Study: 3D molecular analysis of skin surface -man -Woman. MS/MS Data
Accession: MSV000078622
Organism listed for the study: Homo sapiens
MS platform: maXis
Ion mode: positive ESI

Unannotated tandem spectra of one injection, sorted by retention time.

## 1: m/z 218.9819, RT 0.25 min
(216.9532,100)
(215.9820,59)
(203.9891,61)
(203.0416,56)
(199.0423,68)
(198.9447,85)
(198.8935,63)
(186.9261,58)
(184.9559,62)
(183.0042,72)
(177.9937,86)
(171.9914,73)
(171.9470,63)
(170.1173,54)
(165.9536,59)
(151.9474,56)
(125.9831,68)
(78.0193,58)

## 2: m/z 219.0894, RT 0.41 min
(214.1251,37)
(201.1183,34)
(185.1069,26)
(181.0757,29)
(176.1175,100)
(175.0950,27)
(174.1272,28)
(173.1287,29)
(173.0390,37)
(171.1020,28)
(167.1010,33)
(157.0712,28)
(148.1476,38)
(132.1010,69)
(130.0644,29)
(117.0759,33)
(110.0753,40)
(94.0645,27)

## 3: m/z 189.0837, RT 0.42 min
(187.0970,29)
(159.0302,35)
(157.0911,27)
(147.9707,25)
(146.9751,30)
(144.0391,32)
(143.1196,100)
(142.1204,24)
(141.1304,32)
(136.9789,31)
(132.1003,57)
(131.9630,47)
(130.0507,32)
(130.0076,26)
(129.0133,34)
(103.9551,30)
(91.0090,33)
(84.0850,31)

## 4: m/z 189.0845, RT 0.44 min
(171.1176,23)
(169.9844,17)
(152.1174,17)
(145.9827,22)
(144.9865,25)
(144.1012,17)
(143.1175,100)
(136.9556,20)
(132.9651,16)
(132.0999,23)
(131.9619,33)
(125.0960,20)
(124.9898,30)
(121.9711,18)
(119.0806,19)
(110.9771,18)
(83.9317,23)
(77.0692,19)

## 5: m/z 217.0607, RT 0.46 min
(215.1748,49)
(209.9146,51)
(209.0332,58)
(206.1029,74)
(199.0978,60)
(198.1246,57)
(176.9353,67)
(175.0002,64)
(173.1383,100)
(158.0880,76)
(156.0775,74)
(141.0500,50)
(126.9622,61)
(125.9886,88)
(122.1097,50)
(113.0561,67)
(95.0612,57)
(89.9357,67)

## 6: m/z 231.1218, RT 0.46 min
(229.2130,28)
(229.1536,100)
(218.0540,31)
(204.1504,33)
(199.0978,30)
(193.1143,29)
(193.0065,33)
(189.9579,32)
(187.9827,33)
(161.0544,29)
(160.9888,32)
(143.1067,28)
(139.9836,31)
(133.0271,28)
(132.1060,29)
(128.9500,32)
(122.9512,29)
(113.9625,29)

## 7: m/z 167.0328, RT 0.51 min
(154.0603,26)
(151.0956,18)
(150.0455,29)
(149.0623,19)
(128.0567,26)
(127.0094,30)
(125.9932,24)
(121.9624,24)
(121.1046,30)
(121.0783,25)
(120.0817,100)
(104.9946,13)
(104.0587,25)
(103.0545,64)
(99.9324,24)
(97.9922,34)
(96.9587,23)
(91.0528,30)

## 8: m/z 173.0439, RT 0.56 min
(171.1174,87)
(155.0696,54)
(154.0329,63)
(133.1119,62)
(129.0381,100)
(116.0726,65)
(116.0674,56)
(116.0609,81)
(114.0549,75)
(111.0798,65)
(110.9728,71)
(101.0075,81)
(99.0766,46)
(91.0052,46)
(88.9681,62)

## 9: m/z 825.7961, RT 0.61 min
(821.9991,63)
(776.5038,66)
(770.3934,64)
(714.8148,55)
(706.0200,57)
(700.8790,57)
(565.1940,68)
(562.7742,54)
(439.0364,100)
(420.9456,75)
(381.0809,84)
(366.0839,84)
(347.0181,68)
(341.0088,84)
(282.9185,88)
(267.1537,61)
(175.1213,86)
(88.9344,66)

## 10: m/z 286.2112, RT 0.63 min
(262.9996,100)
(258.2543,66)
(257.2478,71)
(239.1505,71)
(226.0668,89)
(224.1111,77)
(199.0387,57)
(194.0030,60)
(183.1085,58)
(176.1181,58)
(163.1930,66)
(153.9885,66)
(153.9712,65)
(136.9169,75)
(109.1023,88)
(106.0474,80)
(95.0941,80)
(90.9008,74)

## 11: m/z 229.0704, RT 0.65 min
(227.1064,25)
(227.0824,26)
(213.1942,29)
(212.1088,21)
(209.1527,31)
(189.9552,22)
(183.1171,100)
(170.9718,25)
(159.9601,25)
(143.1114,25)
(130.1143,36)
(128.9465,25)
(127.1102,32)
(118.0880,34)
(116.0702,20)
(115.9652,22)
(93.0653,32)
(89.9376,25)

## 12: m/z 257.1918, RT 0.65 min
(248.1623,100)
(239.1507,73)
(239.0768,81)
(228.9456,83)
(224.9462,71)
(224.1529,88)
(219.2105,75)
(212.0856,80)
(202.1280,100)
(176.0310,78)
(174.9949,68)
(158.9524,78)
(158.0854,73)
(149.1326,85)
(135.0385,73)
(129.0924,80)
(117.0629,73)
(99.0490,76)

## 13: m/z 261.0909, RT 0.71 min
(245.0892,25)
(244.1176,51)
(239.0275,28)
(231.1824,33)
(221.0277,27)
(205.0950,35)
(199.1232,29)
(183.1086,30)
(173.9696,26)
(170.1141,26)
(155.9880,26)
(152.9629,28)
(132.1020,100)
(130.0802,33)
(130.0496,30)
(117.0435,34)
(114.0549,31)
(95.8584,28)

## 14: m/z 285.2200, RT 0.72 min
(283.1629,68)
(283.1263,60)
(268.9914,71)
(265.2541,71)
(265.1504,68)
(258.8432,68)
(245.2209,22)
(244.9654,74)
(244.0070,51)
(227.1364,54)
(221.9712,65)
(219.2134,65)
(196.0152,100)
(173.1516,55)
(171.1123,38)
(149.0111,60)
(128.8280,57)
(88.0955,51)

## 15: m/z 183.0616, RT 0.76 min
(181.0810,90)
(173.0390,34)
(170.0560,34)
(169.9532,32)
(166.0914,30)
(165.0850,38)
(165.0544,66)
(161.9548,29)
(161.0594,36)
(160.9660,31)
(156.0775,38)
(155.0732,52)
(150.0649,32)
(145.9297,32)
(141.9606,100)
(137.0977,31)
(125.0543,36)
(123.0489,34)

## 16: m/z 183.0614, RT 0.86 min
(181.1346,52)
(181.1025,64)
(181.0752,72)
(181.0489,100)
(170.1168,86)
(165.0901,49)
(161.1075,57)
(159.9727,62)
(149.9138,59)
(143.9603,52)
(141.9780,53)
(141.9576,94)
(136.0743,69)
(133.0592,67)
(125.9797,67)
(124.0490,51)
(111.9436,51)
(92.9502,46)

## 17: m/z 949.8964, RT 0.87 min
(923.0081,25)
(922.0591,27)
(922.0080,100)
(903.6957,23)
(890.5580,33)
(880.6439,20)
(862.7232,20)
(857.9074,27)
(816.0929,20)
(806.0554,34)
(785.0119,23)
(734.3623,25)
(593.8801,22)
(582.9459,18)
(546.9205,23)
(476.9377,19)
(393.0105,27)
(206.1029,29)

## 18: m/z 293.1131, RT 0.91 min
(277.1175,30)
(274.2065,34)
(273.2219,39)
(273.0970,42)
(263.0193,30)
(229.0150,29)
(219.2106,43)
(213.0839,33)
(205.0301,26)
(196.0181,35)
(165.0544,35)
(164.9880,51)
(161.1406,33)
(160.1353,100)
(157.0837,47)
(140.1109,37)
(138.9003,27)
(119.9269,42)

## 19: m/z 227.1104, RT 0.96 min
(225.0748,51)
(211.1100,55)
(207.0413,54)
(193.0758,68)
(191.1477,53)
(186.9529,60)
(184.9852,100)
(184.1147,54)
(183.1125,95)
(182.0063,73)
(173.9803,63)
(170.9772,72)
(154.0554,71)
(135.9700,69)
(129.0270,67)
(108.9819,72)
(105.9307,59)
(82.8740,47)

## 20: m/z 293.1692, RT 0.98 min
(291.1693,13)
(273.9363,13)
(273.2173,14)
(257.1429,12)
(256.1609,11)
(255.1235,14)
(251.0741,11)
(235.9639,14)
(235.0934,13)
(205.0131,12)
(193.1200,11)
(182.0925,12)
(161.1366,18)
(160.1342,100)
(159.9578,12)
(142.1228,11)
(132.0786,13)
(76.8824,14)

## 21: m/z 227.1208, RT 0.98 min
(227.1246,30)
(225.1109,27)
(225.0598,30)
(211.0639,38)
(210.1340,38)
(209.9695,27)
(209.1485,31)
(189.0047,29)
(186.9552,35)
(184.9554,30)
(183.1135,30)
(138.1835,38)
(133.0662,41)
(127.0677,42)
(118.0844,100)
(114.9644,42)
(111.0569,39)
(99.9483,46)

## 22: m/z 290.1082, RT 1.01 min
(273.2152,90)
(272.9982,73)
(271.7796,37)
(251.0991,45)
(248.9341,42)
(243.9759,36)
(243.0536,51)
(239.1292,46)
(229.1324,54)
(218.9690,37)
(203.9173,40)
(202.0629,42)
(199.0669,46)
(169.0179,63)
(160.1490,66)
(160.1309,100)
(116.1067,60)
(112.1227,57)

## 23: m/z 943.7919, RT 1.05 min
(940.0155,80)
(917.5748,59)
(906.2764,81)
(884.9726,67)
(880.0892,78)
(847.8820,76)
(843.8419,70)
(831.8141,74)
(827.9328,78)
(823.8663,80)
(803.4981,65)
(772.0850,100)
(748.4678,57)
(737.8885,67)
(670.8909,65)
(655.7553,57)
(632.8624,74)
(403.9752,63)

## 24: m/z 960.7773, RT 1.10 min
(946.6413,46)
(944.0102,98)
(922.0049,77)
(920.4095,79)
(887.0459,44)
(886.7851,74)
(828.8607,60)
(783.9141,88)
(532.9363,72)
(522.5999,46)
(518.7354,88)
(514.7543,23)
(509.9253,26)
(399.0702,86)
(361.3057,12)
(357.9129,100)
(337.8923,98)
(227.0735,74)

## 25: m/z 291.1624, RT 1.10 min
(289.2164,28)
(289.1603,32)
(286.7981,25)
(274.2163,23)
(273.2168,38)
(255.1934,28)
(249.0473,18)
(246.0601,32)
(231.0131,25)
(192.8739,22)
(183.0979,19)
(165.9556,32)
(161.1366,26)
(160.1321,100)
(140.1061,47)
(125.0967,27)
(98.0986,23)
(83.9482,29)

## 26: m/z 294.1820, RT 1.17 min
(292.1649,22)
(279.0688,22)
(277.1159,40)
(245.2116,17)
(237.0349,20)
(196.1629,18)
(184.0578,25)
(183.1436,26)
(176.8611,18)
(174.8869,23)
(172.9945,18)
(160.1359,100)
(160.0835,21)
(154.8616,22)
(142.1262,22)
(141.1091,17)
(137.0791,22)
(114.0890,23)

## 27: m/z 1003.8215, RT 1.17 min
(1001.0837,12)
(999.4031,21)
(945.9614,16)
(945.0048,23)
(944.9714,27)
(944.0832,13)
(943.9998,100)
(891.8888,21)
(890.0057,14)
(875.8430,20)
(678.0024,20)
(672.4070,13)
(628.2146,13)
(616.9970,15)
(564.9622,13)
(453.9688,18)
(417.0674,24)
(190.9797,18)

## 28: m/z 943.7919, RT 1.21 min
(897.4903,63)
(857.6858,43)
(856.5671,70)
(848.6641,61)
(796.8324,74)
(753.7909,74)
(696.2186,61)
(659.9202,100)
(649.7755,72)
(527.5840,11)
(324.1947,76)
(211.0319,30)

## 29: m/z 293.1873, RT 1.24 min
(274.2162,22)
(273.2170,20)
(254.0374,15)
(247.1069,26)
(234.1239,15)
(231.1673,18)
(215.1485,20)
(209.8887,7)
(182.0787,6)
(161.1341,22)
(160.1352,100)
(140.1108,18)

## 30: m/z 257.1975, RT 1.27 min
(221.9207,72)
(219.9388,54)
(219.2016,16)
(219.0337,100)
(219.0130,60)
(215.0025,64)
(209.1137,52)
(195.9177,67)
(191.0236,57)
(181.0542,82)
(173.8961,57)
(165.0262,52)
(152.0216,81)
(135.1172,54)
(125.1033,46)
(93.9352,64)

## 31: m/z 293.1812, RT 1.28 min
(291.1451,8)
(273.2234,8)
(272.8764,7)
(256.8172,7)
(251.1274,7)
(205.0983,7)
(202.0940,8)
(183.1012,8)
(182.0862,7)
(169.9350,8)
(161.1408,7)
(160.1346,100)
(157.0461,9)
(143.1185,7)
(142.1274,11)
(140.1037,7)
(112.1142,11)
(112.0236,10)

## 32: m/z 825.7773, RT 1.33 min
(823.0322,58)
(775.8828,76)
(770.4818,62)
(764.7694,52)
(753.0207,54)
(712.9431,84)
(711.0313,88)
(701.2741,100)
(695.9509,44)
(671.9014,68)
(657.9840,50)
(646.8871,28)
(614.9127,68)
(496.0666,22)
(394.6851,12)
(338.4045,62)

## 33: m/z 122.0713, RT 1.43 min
(105.0741,100)
(94.4664,69)

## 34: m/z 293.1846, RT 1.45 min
(285.8988,15)
(284.8196,12)
(274.2260,24)
(274.1140,14)
(247.1068,14)
(241.1027,12)
(235.0321,13)
(207.1012,12)
(205.0841,12)
(204.9986,18)
(183.0332,17)
(160.1338,100)
(159.0276,21)
(143.1257,14)
(141.9803,12)
(140.9389,14)
(136.0755,12)
(123.1167,17)

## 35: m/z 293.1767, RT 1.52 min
(291.2336,9)
(273.2100,14)
(247.1106,9)
(239.1261,10)
(235.0902,10)
(233.0775,8)
(224.0129,9)
(205.1037,10)
(188.0728,10)
(161.9827,10)
(161.1366,19)
(160.1326,100)
(143.1257,9)
(142.1243,10)
(132.8275,9)
(127.1103,9)
(121.0629,8)
(102.0544,10)

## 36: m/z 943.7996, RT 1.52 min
(913.4858,94)
(906.2462,68)
(875.4074,82)
(852.3091,26)
(815.9850,100)
(815.0245,46)
(808.9396,62)
(804.4064,82)
(770.9626,72)
(765.8046,32)
(715.3683,60)
(635.9249,68)
(629.9568,80)
(609.6142,60)
(594.1227,48)
(584.7011,14)
(574.4530,92)
(430.7279,24)

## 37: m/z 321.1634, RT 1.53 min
(319.2296,93)
(301.0728,33)
(273.0212,70)
(265.2477,38)
(249.1069,39)
(248.9561,43)
(232.9621,34)
(231.9790,43)
(228.9758,44)
(223.9325,41)
(167.9201,34)
(166.0787,30)
(160.1350,100)

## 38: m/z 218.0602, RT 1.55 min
(202.1110,81)
(199.1343,62)
(193.0010,81)
(183.1033,75)
(178.9715,42)
(174.9396,79)
(165.1260,27)
(153.0910,73)
(141.0925,100)
(133.0524,54)
(112.9545,90)
(111.0799,69)

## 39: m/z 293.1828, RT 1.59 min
(273.2189,38)
(247.1053,19)
(231.0038,13)
(230.9675,14)
(223.1082,14)
(204.0366,13)
(199.8201,17)
(179.0673,17)
(164.9111,14)
(162.0662,14)
(161.1327,29)
(160.1792,15)
(160.1338,100)
(159.1155,13)
(158.1204,16)
(140.1106,18)
(136.0905,15)
(115.9566,14)

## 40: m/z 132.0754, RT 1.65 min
(130.1583,100)
(114.1017,22)
(113.9593,23)
(112.0257,34)
(98.0966,26)

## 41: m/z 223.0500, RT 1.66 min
(221.0766,53)
(221.0500,100)
(207.1441,76)
(195.1190,85)
(187.9717,58)
(183.1543,56)
(179.1099,87)
(164.0994,60)
(163.1143,58)
(161.0038,98)
(146.0547,36)
(141.9542,71)
(120.0380,76)
(119.0566,71)

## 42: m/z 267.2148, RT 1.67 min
(265.1712,58)
(265.1115,100)
(246.0755,22)
(227.2413,65)
(226.9534,87)
(209.0648,45)
(208.0933,80)
(201.0005,89)
(199.0668,67)
(194.1223,71)
(177.0120,76)
(156.8841,58)
(139.0621,80)
(133.0890,82)
(103.0237,71)

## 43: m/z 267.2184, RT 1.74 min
(265.1405,97)
(227.1662,83)
(226.9683,100)
(222.0422,93)
(211.2139,61)
(209.1337,80)
(204.1843,63)
(190.1608,75)
(181.0889,49)
(180.9015,71)
(177.0021,58)
(161.1351,56)
(91.9569,73)

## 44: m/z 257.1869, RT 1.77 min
(255.1170,58)
(239.1460,100)
(237.0290,51)
(221.1477,52)
(219.2164,62)
(211.0956,56)
(202.8870,13)
(199.1708,46)
(197.1202,63)
(186.9255,53)
(177.0968,20)
(170.1635,49)
(133.0822,41)
(81.0899,29)

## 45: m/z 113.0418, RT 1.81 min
(111.2519,28)
(111.0756,67)
(109.2687,100)

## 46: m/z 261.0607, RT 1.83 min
(259.1985,55)
(259.0352,61)
(245.1958,59)
(245.0836,47)
(244.1094,49)
(241.1180,60)
(225.1430,47)
(220.1454,80)
(217.9216,47)
(213.9386,44)
(205.1011,61)
(193.8311,19)
(188.0723,48)
(183.1085,100)
(161.1351,53)
(156.1097,39)
(143.0732,56)
(128.9838,52)

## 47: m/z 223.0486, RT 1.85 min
(221.0795,61)
(205.1581,66)
(202.0062,77)
(197.0725,79)
(186.9199,70)
(182.9765,64)
(178.0328,88)
(168.9816,84)
(167.8271,59)
(158.9774,70)
(151.1416,75)
(149.0936,59)
(147.1511,84)
(142.9661,100)
(141.9542,84)
(124.0060,70)
(117.0542,75)
(110.8638,66)

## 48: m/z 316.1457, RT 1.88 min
(306.1736,16)
(296.3020,32)
(276.9746,34)
(273.1328,36)
(272.9453,6)
(257.0754,39)
(228.9665,34)
(226.9503,19)
(223.0946,43)
(218.1214,13)
(216.1317,100)
(176.0890,40)
(140.0636,44)
(127.1079,31)

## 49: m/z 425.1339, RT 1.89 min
(368.0396,27)
(361.9789,27)
(331.1254,24)
(292.0876,44)
(291.0861,100)
(283.0355,34)
(273.0801,40)
(262.0000,31)
(250.0813,29)
(227.0792,36)
(226.1176,24)
(225.1066,50)
(223.0949,57)
(198.8899,24)
(166.0544,27)
(147.0472,27)
(139.0390,85)
(103.9590,27)

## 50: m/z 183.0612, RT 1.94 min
(181.0797,100)
(167.1087,74)
(166.0914,74)
(159.9677,92)
(158.0353,21)
(154.8838,36)
(141.9590,92)
(140.0307,92)
(137.0977,75)
(125.0588,62)
(123.0461,70)
(114.9686,87)
(113.9657,60)
(97.0624,68)

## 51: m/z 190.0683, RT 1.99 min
(173.0966,14)
(172.0976,18)
(170.0104,16)
(167.9717,17)
(167.0599,16)
(158.9951,9)
(153.0196,26)
(149.9662,17)
(147.9756,14)
(147.0668,19)
(145.8889,10)
(145.1202,19)
(145.1047,14)
(144.9577,15)
(144.1026,100)
(126.0288,21)
(98.9500,15)

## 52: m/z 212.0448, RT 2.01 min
(195.1163,93)
(193.1642,20)
(193.0452,88)
(171.1069,71)
(167.1087,100)
(163.0305,91)
(149.0598,61)
(131.0217,66)

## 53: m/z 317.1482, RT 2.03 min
(315.2366,100)
(315.1570,52)
(298.1379,65)
(276.0847,41)
(263.0967,45)
(244.9624,52)
(227.0075,52)
(226.0131,62)
(217.1997,48)
(204.0765,46)
(188.0701,54)
(183.1006,41)
(174.0458,63)
(163.1499,54)
(134.1243,41)
(124.1169,50)
(123.1190,52)
(102.0906,67)

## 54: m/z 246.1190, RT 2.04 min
(244.1219,58)
(229.1714,56)
(229.1443,63)
(227.1663,66)
(221.0499,73)
(213.1418,100)
(210.9827,52)
(207.0095,55)
(204.0877,58)
(203.0343,70)
(199.1791,53)
(190.1087,92)
(184.0982,63)
(181.0488,70)
(181.0193,66)
(169.0851,55)
(143.9816,75)
(126.0712,83)

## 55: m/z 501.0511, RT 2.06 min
(480.0803,64)
(443.2953,71)
(401.9571,74)
(383.2670,69)
(337.0764,64)
(325.1016,66)
(299.1418,64)
(296.9840,74)
(288.0123,76)
(283.1190,81)
(245.0056,72)
(234.1540,66)
(229.1501,79)
(198.9656,71)
(197.9087,66)
(137.0742,100)
(105.8813,72)
(102.0543,60)

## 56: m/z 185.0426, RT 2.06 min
(183.1488,44)
(183.1016,100)
(170.0542,32)
(167.1085,33)
(154.0724,61)
(153.0563,51)
(149.0620,44)
(141.9622,91)
(139.0426,49)
(127.0383,35)
(113.9677,41)
(102.0925,52)
(98.9736,48)
(97.9693,50)
(84.0575,41)

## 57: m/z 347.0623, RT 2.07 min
(338.6824,18)
(327.1393,16)
(317.0992,18)
(313.2059,15)
(307.2714,18)
(305.1019,17)
(263.0834,19)
(257.1679,20)
(241.9561,21)
(235.0563,19)
(185.0816,100)
(177.0939,15)
(172.1107,17)
(155.0323,17)
(154.0640,42)
(139.0414,27)
(133.0223,24)
(125.0585,18)

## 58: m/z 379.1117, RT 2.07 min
(349.1675,64)
(330.8610,57)
(321.1093,57)
(318.2733,82)
(318.2257,58)
(315.1283,79)
(308.0358,60)
(307.0168,78)
(305.0567,58)
(250.0836,58)
(247.1535,100)
(205.1808,58)
(199.1453,63)
(193.0505,75)
(159.0802,55)
(141.0900,52)
(138.9775,63)
(93.0595,57)

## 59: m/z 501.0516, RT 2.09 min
(498.2403,74)
(440.3211,68)
(438.5356,69)
(351.0703,52)
(343.1141,63)
(324.0904,55)
(320.0261,52)
(303.1167,69)
(302.9885,97)
(302.8742,50)
(291.0872,65)
(285.1083,100)
(266.1070,71)
(265.0918,66)
(212.0941,52)
(174.0429,68)
(134.0757,77)
(130.9372,81)

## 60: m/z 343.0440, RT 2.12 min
(341.1789,39)
(341.0453,31)
(326.1719,44)
(323.2313,37)
(317.1029,45)
(309.2212,45)
(309.1302,50)
(300.1237,44)
(281.1469,38)
(268.9651,43)
(233.0591,32)
(221.0351,37)
(212.0768,35)
(193.0497,100)
(153.0539,38)
(138.0710,49)
(116.0723,40)
(115.9908,51)

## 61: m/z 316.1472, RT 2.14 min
(308.1409,80)
(297.1695,100)
(292.1443,66)
(281.1270,66)
(274.2820,98)
(251.0990,58)
(236.0798,92)
(224.1081,64)
(201.1191,73)
(182.8447,73)
(152.0609,61)
(149.0670,81)
(143.9769,77)
(141.0877,64)
(128.1106,69)
(123.1145,75)
(102.0905,72)
(82.9445,67)

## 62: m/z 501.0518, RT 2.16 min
(499.2718,26)
(499.2370,40)
(497.8943,36)
(366.1065,46)
(351.1079,27)
(329.2162,35)
(321.1060,32)
(314.6977,28)
(310.6683,38)
(303.0892,30)
(279.9669,35)
(279.1816,43)
(223.1141,36)
(203.1421,59)
(189.1304,39)
(186.0937,38)
(137.0605,100)
(110.0815,40)

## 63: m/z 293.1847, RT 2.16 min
(282.0888,24)
(273.2178,23)
(257.1417,17)
(251.1841,17)
(235.0473,21)
(233.0842,19)
(232.1546,18)
(209.1108,23)
(190.1389,25)
(171.0810,24)
(166.0863,25)
(165.0619,23)
(160.1325,100)
(159.8267,18)
(155.0696,22)
(153.9514,24)
(116.0594,18)
(106.1212,18)

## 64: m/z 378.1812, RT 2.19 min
(320.2364,43)
(319.2327,25)
(318.2281,100)
(317.1242,28)
(307.1042,28)
(302.1372,25)
(269.1513,25)
(241.0162,27)
(232.0758,27)
(227.0912,26)
(204.0934,34)
(199.0219,29)
(189.0893,23)
(153.0687,24)
(138.0687,22)
(132.1036,25)
(109.1023,26)
(109.0628,23)

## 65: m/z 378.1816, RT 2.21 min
(345.1778,15)
(333.1494,14)
(319.2368,16)
(318.2266,100)
(314.0731,14)
(306.1737,19)
(303.2278,16)
(259.0320,15)
(250.1007,19)
(248.2562,19)
(242.9355,16)
(232.0910,16)
(223.0844,19)
(215.0929,16)
(203.1307,17)
(199.1369,37)
(138.0617,14)
(117.0715,18)

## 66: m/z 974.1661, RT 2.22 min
(971.3845,18)
(930.7447,23)
(787.1875,17)
(537.0193,18)
(502.1701,23)
(501.1566,100)
(498.1740,22)
(497.1988,23)
(496.1969,43)
(419.0447,17)
(395.2069,17)
(385.0811,17)
(347.1342,17)
(344.7971,22)
(254.0753,18)
(185.0802,24)
(179.0939,17)
(153.0556,31)

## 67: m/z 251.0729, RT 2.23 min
(249.1067,71)
(242.8828,58)
(233.0774,67)
(232.1001,79)
(232.0788,62)
(227.8537,68)
(222.0423,76)
(212.1319,50)
(205.0726,52)
(203.0683,80)
(201.0541,100)
(181.0434,59)
(179.1072,61)
(176.0627,55)
(159.0176,64)
(153.0589,79)
(135.0755,67)
(112.0257,73)

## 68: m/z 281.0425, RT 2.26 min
(268.0720,37)
(261.1310,37)
(259.0692,100)
(255.0183,35)
(251.0800,40)
(244.2774,34)
(237.1175,47)
(236.0767,46)
(235.0931,40)
(223.0933,34)
(219.1102,47)
(209.0820,34)
(202.0453,43)
(197.0781,36)
(154.0626,34)
(143.1566,35)
(133.0844,34)
(116.0701,34)

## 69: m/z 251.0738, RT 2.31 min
(249.0813,59)
(249.0499,100)
(234.1173,70)
(224.0959,33)
(220.0654,68)
(207.1106,86)
(204.0818,68)
(203.0766,49)
(197.1170,46)
(191.1361,46)
(188.0206,43)
(181.0486,25)
(173.1330,83)
(158.9571,44)
(143.8645,40)
(141.9730,68)
(131.0009,67)
(116.1086,62)

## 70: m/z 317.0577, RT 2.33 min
(250.0371,58)
(238.0835,61)
(227.0889,100)
(223.0990,50)
(219.0952,50)
(209.0800,95)
(194.0600,97)
(193.0587,63)
(190.0756,48)
(186.0935,51)
(185.0820,49)
(182.0598,60)
(168.0720,52)
(152.0484,69)
(149.0571,48)
(133.0636,51)
(133.0269,47)
(128.9928,54)

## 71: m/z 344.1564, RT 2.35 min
(328.2054,21)
(327.2037,100)
(327.0852,25)
(298.1031,23)
(275.0832,22)
(266.0744,22)
(257.2444,23)
(255.0975,19)
(211.0808,19)
(190.0784,20)
(188.0452,24)
(187.1075,19)
(185.0820,19)
(184.1064,18)
(164.0686,21)
(153.0587,19)
(139.1534,21)
(133.0864,27)

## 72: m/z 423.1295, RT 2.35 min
(405.1793,38)
(387.1494,41)
(384.1966,55)
(378.1296,49)
(366.1100,47)
(364.1591,81)
(363.0624,48)
(339.2025,53)
(291.0919,100)
(241.0993,47)
(223.7892,35)
(213.1474,55)
(166.0322,60)
(163.0404,46)
(157.0484,49)
(147.0520,57)
(139.0666,56)
(139.0431,43)

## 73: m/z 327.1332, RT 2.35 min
(325.1158,38)
(293.1858,44)
(285.2800,100)
(283.1659,38)
(267.1611,45)
(267.1175,51)
(239.1456,44)
(218.0508,39)
(201.0257,46)
(192.0618,47)
(183.1177,41)
(171.0809,44)
(167.0339,46)
(139.0408,41)
(133.0851,69)
(116.0807,38)
(101.9497,36)
(91.0564,49)

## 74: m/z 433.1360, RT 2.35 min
(414.2590,59)
(404.1380,53)
(384.9870,59)
(373.2423,73)
(343.2206,63)
(324.0223,62)
(302.2476,76)
(302.1373,78)
(293.1449,53)
(284.1287,89)
(267.0785,54)
(257.1441,72)
(253.0799,58)
(231.1700,100)
(182.0837,62)
(136.0764,77)
(127.0427,62)
(107.0848,63)
